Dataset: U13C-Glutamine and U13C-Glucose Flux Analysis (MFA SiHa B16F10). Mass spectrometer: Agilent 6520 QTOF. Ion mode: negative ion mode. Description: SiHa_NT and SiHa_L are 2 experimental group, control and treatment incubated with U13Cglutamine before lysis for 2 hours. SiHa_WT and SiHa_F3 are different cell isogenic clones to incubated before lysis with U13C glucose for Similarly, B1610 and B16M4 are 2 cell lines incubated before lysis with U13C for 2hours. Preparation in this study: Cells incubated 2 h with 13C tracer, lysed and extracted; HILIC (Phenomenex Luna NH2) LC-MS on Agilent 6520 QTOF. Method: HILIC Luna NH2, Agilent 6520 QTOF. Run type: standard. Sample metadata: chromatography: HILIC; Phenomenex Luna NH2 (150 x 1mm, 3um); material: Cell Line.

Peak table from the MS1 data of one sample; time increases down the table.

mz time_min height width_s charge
1041.041 30.33 1.6e3 85 1
195.033 30.33 1.2e3 44 -
186.973 30.33 1.1e3 34 -
312.904 30.33 7.8e2 13 -
430.832 30.35 9.5e2 9 -
196.905 30.35 9.0e2 12 -
277.123 30.35 8.5e2 5 -
194.930 30.36 1.8e3 6 -
393.287 30.36 7.7e2 14 -
274.881 30.38 1.3e3 26 -
364.889 30.38 1.2e3 97 -
361.190 30.38 9.6e2 14 -
333.266 30.38 7.8e2 13 -
199.170 30.38 7.4e2 26 -
274.879 30.40 1.3e3 15 -
371.867 30.40 7.7e2 30 -
150.934 30.43 9.8e2 114 -
265.003 30.43 8.6e2 11 -
134.972 30.43 8.0e2 85 -
367.246 30.45 9.1e2 7 -
578.815 30.46 8.3e2 64 -
455.837 30.50 9.1e2 21 -
514.947 30.50 8.2e2 31 -
192.069 30.51 1.1e3 20 -
285.047 30.53 1.5e3 13 -
518.847 30.53 9.6e2 29 1
293.889 30.55 1.3e3 13 -
457.829 30.55 1.2e3 18 -
202.053 30.55 1.0e3 49 -
209.069 30.55 9.3e2 27 -
354.854 30.55 9.1e2 32 -
434.973 30.56 1.0e3 50 -
209.067 30.56 7.7e2 17 -
263.101 30.56 7.5e2 17 -
351.099 30.56 7.4e2 16 -
457.831 30.58 1.2e3 56 -
289.057 30.60 1.6e3 5 -
264.006 30.60 1.2e3 49 -
138.937 30.60 7.5e2 16 -
413.823 30.61 1.0e3 5 -
463.315 30.61 9.0e2 39 -
272.102 30.61 8.3e2 55 -
265.007 30.61 7.5e2 10 -
436.970 30.63 1.8e3 143 -
325.027 30.66 1.5e3 44 -
214.914 30.68 8.7e2 29 -
327.024 30.68 7.5e2 11 -
277.118 30.70 9.2e2 21 -
285.046 30.71 1.4e3 8 -
407.160 30.71 8.7e2 31 -
312.987 30.71 7.8e2 32 -
691.977 30.73 8.6e2 51 -
253.019 30.75 1.4e3 38 -
727.996 30.75 8.7e2 30 -
465.151 30.76 1.4e3 9 -
434.968 30.78 1.0e3 14 -
518.848 30.78 8.7e2 97 -
263.099 30.78 7.9e2 7 -
157.123 30.80 1.7e3 175 -
289.060 30.80 1.7e3 11 -
458.831 30.80 8.5e2 21 -
440.869 30.80 7.9e2 16 -
312.906 30.80 7.4e2 12 -
98.953 30.81 7.7e2 17 -
361.188 30.83 1.1e3 21 -
186.975 30.83 8.3e2 7 -
432.263 30.83 7.4e2 25 -
416.872 30.83 7.3e2 37 -
435.082 30.85 1.2e3 46 -
249.032 30.90 1.3e3 6 -
517.093 30.90 7.7e2 7 -
465.147 30.91 1.4e3 7 -
291.097 30.91 9.3e2 18 -
477.840 30.91 7.7e2 24 -
267.145 30.93 1.1e3 17 -
274.880 30.93 1.1e3 79 -
958.968 30.93 9.3e2 25 -
361.191 30.93 7.2e2 10 -
325.031 30.95 9.9e2 6 -
176.928 30.95 7.9e2 35 -
409.241 30.96 1.3e3 138 -
192.069 30.96 1.2e3 27 -
194.904 31.00 1.4e3 15 -
463.315 31.00 8.2e2 9 -
940.001 31.00 8.2e2 68 -
458.824 31.00 7.7e2 6 -
209.934 31.00 7.7e2 105 -
205.160 31.01 7.2e2 74 -
514.945 31.03 9.2e2 42 -
354.857 31.03 8.6e2 11 -
276.098 31.03 8.2e2 39 -
325.027 31.05 1.3e3 48 -
443.130 31.05 1.0e3 104 -
442.137 31.05 9.1e2 26 -
455.834 31.05 8.0e2 73 -
517.088 31.05 7.3e2 6 -
212.077 31.06 9.8e2 87 -
407.156 31.06 9.5e2 31 -
440.873 31.06 7.4e2 100 -
209.068 31.10 9.5e2 22 -
